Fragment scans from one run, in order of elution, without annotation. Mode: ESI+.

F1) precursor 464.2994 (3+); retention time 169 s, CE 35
1232.8417; 121 / 1220.8680; 84 / 756.5613; 85 / 712.3510; 104 / 567.5017; 85 / 555.6014; 85 / 478.4965; 85 / 447.4037; 253 / 397.9409; 83 / 289.5055; 92 / 243.1510; 189 / 221.1376; 293 / 199.1243; 93 / 177.1115; 461 / 173.4655; 218 / 173.4554; 365 / 133.0855; 999 / 124.0802; 86

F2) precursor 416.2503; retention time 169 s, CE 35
272.8282; 296 / 228.0971; 298 / 137.9464; 342 / 133.0854; 493 / 131.8852; 272 / 111.9043; 309 / 76.9195; 323 / 72.0804; 999

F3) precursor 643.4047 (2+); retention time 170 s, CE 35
1151.0382; 109 / 1130.1333; 109 / 828.5146; 139 / 634.8915; 197 / 608.4293; 112 / 507.8221; 128 / 458.3450; 107 / 353.2169; 185 / 332.9849; 100 / 309.1898; 183 / 263.2729; 104 / 243.1505; 140 / 221.1379; 414 / 199.1237; 100 / 177.1116; 557 / 173.4622; 999 / 173.4528; 191 / 133.0854; 985

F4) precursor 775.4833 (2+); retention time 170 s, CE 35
1269.7910; 91 / 1224.7560; 95 / 1139.1505; 91 / 1136.6936; 106 / 1031.6241; 103 / 775.4826; 107 / 767.4717; 160 / 309.1905; 109 / 265.1638; 118 / 243.1507; 97 / 221.1378; 354 / 207.6378; 106 / 199.1248; 263 / 177.1115; 535 / 173.4622; 91 / 147.3711; 96 / 147.3624; 114 / 133.0854; 999

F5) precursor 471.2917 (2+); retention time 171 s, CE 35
569.6979; 149 / 493.8558; 129 / 487.9856; 112 / 445.0548; 138 / 314.0793; 119 / 284.1596; 233 / 227.1386; 120 / 212.4540; 124 / 180.5108; 104 / 178.8685; 104 / 173.4584; 999 / 168.4058; 109 / 164.7980; 106 / 140.3058; 93 / 132.4945; 102 / 122.6887; 89 / 106.1851; 66

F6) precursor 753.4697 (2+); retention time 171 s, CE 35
1498.6958; 172 / 1138.5406; 157 / 803.4758; 152 / 733.8852; 177 / 547.1143; 161 / 374.8131; 152 / 361.0615; 144 / 332.7542; 157 / 241.7130; 142 / 177.1117; 373 / 173.4576; 336 / 165.7433; 147 / 147.3817; 165 / 147.3730; 199 / 147.3644; 218 / 147.3538; 237 / 147.3452; 210 / 133.0854; 999

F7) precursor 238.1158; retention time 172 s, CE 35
238.1157; 999 / 231.2626; 68 / 151.8436; 63 / 73.0284; 72 / 62.9505; 68

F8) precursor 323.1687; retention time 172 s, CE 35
323.1682; 999 / 211.1213; 26 / 201.9601; 23 / 197.0914; 30 / 155.8643; 21 / 131.0805; 23 / 127.0859; 50 / 126.0547; 26 / 98.0596; 33 / 72.0489; 23 / 70.0649; 55

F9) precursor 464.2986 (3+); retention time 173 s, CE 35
1016.1413; 266 / 846.0562; 263 / 806.5699; 288 / 640.6306; 334 / 556.5109; 275 / 490.9207; 245 / 447.4051; 892 / 397.9230; 244 / 371.7344; 249 / 343.9473; 257 / 243.2951; 250 / 221.1375; 402 / 205.2445; 247 / 195.1223; 289 / 177.1113; 602 / 173.4624; 999 / 144.6232; 259 / 133.0853; 880

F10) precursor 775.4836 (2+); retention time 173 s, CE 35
1313.8053; 69 / 1180.7249; 85 / 1092.6682; 69 / 943.5668; 66 / 775.4802; 69 / 397.2421; 96 / 353.2169; 73 / 309.1903; 63 / 283.1746; 82 / 221.1377; 335 / 199.1244; 160 / 177.1114; 501 / 175.0954; 94 / 173.4681; 94 / 173.4572; 455 / 134.0885; 71 / 133.0853; 999 / 131.0697; 77

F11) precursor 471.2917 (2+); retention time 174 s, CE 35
887.7648; 183 / 852.8776; 203 / 774.6873; 211 / 669.9344; 172 / 565.0521; 174 / 489.9176; 161 / 440.2440; 188 / 421.3130; 171 / 356.1989; 205 / 355.1969; 445 / 351.4832; 175 / 302.2019; 158 / 284.1594; 965 / 274.8916; 178 / 227.1383; 812 / 190.7558; 156 / 173.4656; 375 / 173.4561; 999

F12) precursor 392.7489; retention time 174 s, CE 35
269.8030; 710 / 167.9496; 721 / 138.1003; 875 / 89.0594; 999

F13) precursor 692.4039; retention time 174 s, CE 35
532.3896; 45 / 492.2165; 47 / 455.7850; 48 / 422.1263; 41 / 263.0137; 43 / 212.9044; 42 / 199.8696; 39 / 195.7645; 47 / 184.0727; 999 / 160.8058; 43 / 132.9261; 41 / 124.9993; 56 / 107.0072; 43 / 103.9506; 39 / 86.0960; 97

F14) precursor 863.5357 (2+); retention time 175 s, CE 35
774.3154; 480 / 620.1153; 549 / 540.8677; 525 / 462.0753; 508 / 388.7939; 486 / 289.1617; 489 / 262.2654; 489 / 244.9860; 478 / 209.5824; 435 / 177.1114; 700 / 173.4637; 814 / 173.4563; 704 / 147.3739; 466 / 147.3655; 521 / 147.3554; 999 / 147.3475; 765 / 147.3390; 562 / 147.3299; 476

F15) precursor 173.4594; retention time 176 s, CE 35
125.1113; 513 / 114.0909; 999 / 97.0755; 514 / 70.0648; 657 / 57.9315; 422

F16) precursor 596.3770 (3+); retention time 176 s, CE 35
1782.5298; 90 / 1564.2113; 107 / 524.7787; 91 / 460.8657; 100 / 386.2729; 97 / 346.0735; 87 / 339.6148; 78 / 246.3380; 74 / 229.8955; 86 / 221.1372; 143 / 209.9305; 86 / 199.1246; 120 / 189.5855; 76 / 180.8163; 78 / 177.1113; 210 / 173.4626; 999 / 173.4532; 263 / 152.9630; 83

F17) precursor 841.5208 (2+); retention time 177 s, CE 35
1642.6243; 149 / 614.1073; 136 / 582.8479; 152 / 328.4030; 131 / 327.1555; 177 / 308.2934; 122 / 260.4109; 117 / 253.2310; 118 / 244.0631; 114 / 241.8090; 119 / 201.1735; 124 / 198.3341; 129 / 173.4642; 999 / 173.4546; 855 / 163.1877; 105

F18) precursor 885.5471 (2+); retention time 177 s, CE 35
1153.7633; 117 / 885.5488; 255 / 867.7039; 105 / 606.5652; 109 / 533.0394; 120 / 362.1285; 100 / 358.0529; 109 / 278.4994; 102 / 267.7778; 110 / 266.0323; 98 / 173.4572; 999 / 167.9506; 89 / 159.2938; 79 / 150.3691; 84

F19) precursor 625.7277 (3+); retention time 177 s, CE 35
1781.1389; 216 / 633.2791; 160 / 467.5371; 185 / 237.1055; 168 / 227.5692; 150 / 221.1375; 228 / 181.8440; 152 / 177.1118; 530 / 173.4639; 999 / 173.4544; 775 / 170.8404; 145

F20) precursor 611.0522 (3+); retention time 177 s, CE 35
1764.6621; 126 / 811.9918; 97 / 672.0634; 86 / 498.8086; 110 / 323.2413; 84 / 225.2659; 76 / 221.1374; 163 / 221.0243; 85 / 199.6591; 66 / 199.1247; 115 / 186.6500; 87 / 177.1116; 133 / 173.4658; 366 / 173.4562; 999 / 161.6413; 70 / 156.6492; 83

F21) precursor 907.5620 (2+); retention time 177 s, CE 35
939.4269; 344 / 846.2004; 346 / 362.4139; 288 / 250.2978; 331 / 185.9970; 262 / 177.1114; 573 / 175.8326; 318 / 173.4599; 999 / 160.7565; 249 / 147.3808; 309 / 147.3726; 405 / 147.3640; 526 / 147.3544; 479 / 147.3463; 546 / 147.3378; 347

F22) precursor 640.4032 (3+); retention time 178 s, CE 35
1860.8960; 207 / 1489.1157; 216 / 1008.3217; 182 / 973.2057; 193 / 680.1151; 224 / 644.3112; 179 / 428.2825; 199 / 332.1511; 179 / 317.4004; 186 / 299.1670; 190 / 262.5313; 167 / 243.1498; 190 / 223.0230; 188 / 221.1380; 316 / 212.3745; 178 / 191.3069; 164 / 177.1115; 928 / 173.4617; 999

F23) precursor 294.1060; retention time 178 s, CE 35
207.8866; 939 / 123.0208; 795 / 88.0316; 778 / 80.0370; 999 / 62.9579; 744 / 60.9583; 854 / 57.0334; 788

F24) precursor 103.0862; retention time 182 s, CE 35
86.0597; 999

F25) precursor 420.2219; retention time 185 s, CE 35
420.2211; 999 / 402.2101; 35 / 375.1997; 68 / 358.9713; 23 / 236.1367; 29 / 137.9284; 23 / 65.9196; 22

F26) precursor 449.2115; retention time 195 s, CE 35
236.0998; 999

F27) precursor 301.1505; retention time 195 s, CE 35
213.2511; 145 / 212.6704; 166 / 191.9711; 161 / 185.3461; 150 / 173.4584; 999 / 120.3361; 162 / 65.7968; 142 / 65.2762; 158

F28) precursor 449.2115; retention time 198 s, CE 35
236.0998; 999

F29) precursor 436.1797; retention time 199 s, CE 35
436.1796; 999 / 273.0842; 70 / 195.1225; 57 / 167.9134; 47 / 140.8756; 50 / 133.8402; 46 / 117.9542; 57

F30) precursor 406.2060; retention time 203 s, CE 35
406.2057; 999 / 388.1938; 55 / 253.7164; 26 / 164.2142; 28 / 78.9970; 31

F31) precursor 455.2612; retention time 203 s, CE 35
445.3329; 304 / 397.2069; 542 / 379.1974; 712 / 353.1811; 521 / 325.1496; 495 / 282.1442; 382 / 269.1134; 493 / 254.1129; 380 / 225.1228; 375 / 197.1279; 541 / 173.0919; 356 / 128.0700; 999 / 126.0548; 329 / 98.0596; 565 / 79.0771; 355 / 70.8910; 318 / 70.0648; 618

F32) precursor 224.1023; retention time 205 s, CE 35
201.9548; 898 / 183.1647; 851 / 146.8422; 999 / 62.0719; 886

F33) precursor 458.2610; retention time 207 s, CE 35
435.1588; 85 / 312.1911; 259 / 299.1327; 91 / 284.1959; 154 / 216.1788; 84 / 182.0607; 110 / 86.0960; 999 / 79.9596; 75

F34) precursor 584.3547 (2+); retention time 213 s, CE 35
1074.0724; 292 / 432.3454; 275 / 371.2279; 493 / 289.2600; 255 / 177.1113; 390 / 173.4628; 463 / 173.4555; 414 / 148.6235; 233 / 147.3795; 204 / 147.3694; 361 / 147.3603; 489 / 147.3500; 430 / 147.3413; 361 / 147.3318; 210 / 147.3231; 233 / 133.0853; 999 / 127.8953; 190 / 125.5324; 188

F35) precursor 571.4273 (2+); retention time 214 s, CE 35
948.0288; 269 / 908.5029; 253 / 906.9979; 231 / 852.7930; 231 / 834.8541; 262 / 791.1813; 258 / 669.7394; 239 / 563.4191; 303 / 381.2675; 228 / 296.1599; 378 / 284.2235; 213 / 265.1632; 222 / 212.0104; 238 / 209.4041; 234 / 185.2893; 216 / 177.1116; 308 / 173.4629; 713 / 133.0853; 999

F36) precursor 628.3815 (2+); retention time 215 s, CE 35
1049.1953; 221 / 720.5340; 268 / 689.9853; 257 / 611.3559; 350 / 415.2541; 257 / 373.3139; 206 / 371.1008; 213 / 368.0619; 218 / 355.0699; 396 / 338.7839; 191 / 327.2002; 256 / 231.7555; 206 / 199.0214; 210 / 186.3375; 212 / 177.1120; 375 / 173.4680; 567 / 173.4555; 999 / 133.0853; 763

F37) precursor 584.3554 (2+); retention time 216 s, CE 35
1160.3320; 242 / 656.5939; 266 / 640.6653; 245 / 623.7283; 230 / 613.5305; 207 / 563.2080; 220 / 483.6049; 207 / 440.7140; 235 / 398.3978; 251 / 371.2257; 350 / 352.1664; 196 / 280.9125; 207 / 274.5574; 223 / 186.1627; 192 / 177.1115; 257 / 173.4605; 842 / 145.8815; 199 / 133.0853; 999

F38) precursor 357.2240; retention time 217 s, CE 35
296.2941; 999 / 274.9383; 259 / 266.9138; 269 / 248.9498; 287 / 122.9220; 244 / 86.9331; 250 / 70.0648; 574 / 64.0952; 230

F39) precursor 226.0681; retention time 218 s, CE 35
226.0681; 999 / 144.1377; 155

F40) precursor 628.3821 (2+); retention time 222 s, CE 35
1150.3451; 179 / 902.0202; 141 / 730.6461; 157 / 648.7240; 145 / 541.5120; 167 / 499.5308; 168 / 476.8418; 199 / 415.2543; 188 / 394.8831; 170 / 363.7896; 284 / 355.0695; 203 / 240.2634; 158 / 239.1490; 203 / 177.1121; 134 / 173.4654; 475 / 173.4560; 999 / 133.0853; 715 / 124.5890; 126

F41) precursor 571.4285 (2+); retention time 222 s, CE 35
603.2336; 231 / 563.4193; 261 / 439.1952; 219 / 413.8088; 242 / 333.4580; 206 / 310.7739; 232 / 310.7470; 208 / 180.6295; 176 / 177.1115; 629 / 173.4596; 588 / 147.6072; 179 / 147.3764; 174 / 147.3676; 251 / 147.3568; 437 / 147.3479; 258 / 147.3370; 232 / 136.1456; 165 / 133.0855; 999

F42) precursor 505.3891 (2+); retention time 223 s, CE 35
971.4214; 235 / 421.9696; 191 / 362.2224; 425 / 264.3001; 166 / 221.4672; 141 / 221.1381; 244 / 216.6436; 170 / 177.1121; 330 / 174.9166; 176 / 174.7351; 159 / 173.4625; 547 / 173.4534; 270 / 145.2662; 129 / 145.0341; 122 / 133.0854; 999 / 128.5711; 123 / 126.9377; 112 / 122.6421; 110

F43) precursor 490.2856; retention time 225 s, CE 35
451.1519; 582 / 373.1864; 650 / 342.0042; 616 / 254.1122; 898 / 197.7849; 492 / 197.0916; 999 / 170.1176; 616 / 169.0967; 571 / 120.0805; 764 / 82.0238; 493

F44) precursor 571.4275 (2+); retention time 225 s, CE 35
928.9264; 118 / 897.8494; 138 / 848.2072; 129 / 563.4158; 152 / 344.0794; 115 / 301.3916; 103 / 286.3875; 121 / 259.5263; 116 / 243.6526; 140 / 181.3485; 89 / 177.1116; 305 / 173.4559; 395 / 165.4401; 88 / 158.1689; 86 / 135.6577; 85 / 133.0854; 999 / 131.0695; 85 / 117.0903; 96

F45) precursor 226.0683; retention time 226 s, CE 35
226.0685; 631 / 200.0657; 415 / 119.9024; 459 / 98.0597; 611 / 90.9050; 405 / 70.0649; 999 / 68.0783; 472

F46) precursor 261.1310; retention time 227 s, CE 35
261.1309; 999 / 167.1904; 685 / 135.1583; 683 / 98.9372; 720

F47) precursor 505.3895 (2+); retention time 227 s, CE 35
953.7169; 207 / 751.8005; 224 / 496.8725; 193 / 421.7437; 194 / 412.7139; 180 / 406.8524; 188 / 362.2228; 276 / 221.1375; 318 / 211.4802; 173 / 177.1113; 732 / 173.4603; 456 / 147.3777; 208 / 147.3681; 173 / 147.3591; 409 / 147.3490; 285 / 147.3396; 188 / 136.0750; 324 / 133.0854; 999

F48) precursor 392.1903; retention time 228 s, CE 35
392.1902; 999 / 374.1797; 51 / 347.1686; 40 / 323.2471; 35 / 127.8518; 32 / 89.0220; 31 / 72.0798; 26

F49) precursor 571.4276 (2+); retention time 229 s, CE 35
671.9296; 183 / 591.4146; 191 / 589.4202; 186 / 505.5337; 169 / 361.4520; 158 / 360.1945; 185 / 349.2023; 169 / 263.0882; 171 / 221.1381; 296 / 187.6662; 162 / 183.9480; 137 / 177.1115; 377 / 173.4606; 970 / 166.2771; 139 / 144.9259; 150 / 135.7210; 150 / 133.0854; 999 / 123.9042; 122

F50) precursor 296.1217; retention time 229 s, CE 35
296.1210; 999 / 204.7658; 195 / 108.9793; 136 / 87.0440; 159 / 85.0350; 166 / 70.0648; 418

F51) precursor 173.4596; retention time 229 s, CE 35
116.0701; 744 / 102.1143; 785 / 71.0345; 835 / 70.0650; 999

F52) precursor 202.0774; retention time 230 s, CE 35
202.0772; 999 / 160.0599; 119 / 96.0440; 60 / 60.0007; 34

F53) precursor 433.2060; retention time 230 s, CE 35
433.2057; 999 / 416.2586; 120 / 336.1525; 244 / 300.1372; 77 / 133.0852; 121 / 116.8508; 71 / 97.8865; 83 / 89.0593; 237

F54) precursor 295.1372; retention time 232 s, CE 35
295.1378; 538 / 212.3892; 211 / 208.7237; 198 / 208.7111; 183 / 207.1322; 194 / 178.5250; 187 / 177.4430; 186 / 173.4581; 999 / 161.4866; 190 / 131.5981; 197 / 110.1564; 197 / 89.4784; 230 / 84.4616; 185 / 80.8811; 217 / 72.5484; 200

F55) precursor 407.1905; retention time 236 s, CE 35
407.1896; 999 / 277.0029; 137 / 148.8640; 155

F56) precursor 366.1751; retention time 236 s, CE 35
366.1744; 999 / 348.1632; 34 / 308.1112; 12 / 250.1154; 30 / 92.0418; 15 / 70.0650; 14

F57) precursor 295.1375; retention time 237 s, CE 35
295.1373; 999 / 254.9878; 192 / 218.9731; 173 / 215.8645; 157 / 171.9951; 197

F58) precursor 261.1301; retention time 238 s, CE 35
261.1302; 999 / 256.0326; 211 / 176.1031; 222 / 173.8624; 226 / 153.8646; 199 / 96.9429; 192 / 95.8928; 194

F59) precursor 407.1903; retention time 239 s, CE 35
407.1892; 999 / 370.9811; 98 / 359.3017; 103 / 197.9497; 98 / 158.1919; 115 / 121.8900; 121 / 105.9715; 88 / 87.8893; 102 / 66.0101; 116

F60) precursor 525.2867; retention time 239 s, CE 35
525.2871; 999 / 471.8517; 144 / 463.7843; 169 / 399.1744; 148 / 340.7723; 181 / 238.1651; 146 / 184.0723; 340 / 89.0594; 239 / 70.0648; 180

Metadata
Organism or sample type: Homo sapiens
Acquired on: Obitrap ID-X Tribrid
Sample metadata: method: HILIC, positive ESI, metabolomics; time: 790 days post-mortem; material: tibial bone; decomposition stage: Skeletonised; clinical group: deceased body donor
Title: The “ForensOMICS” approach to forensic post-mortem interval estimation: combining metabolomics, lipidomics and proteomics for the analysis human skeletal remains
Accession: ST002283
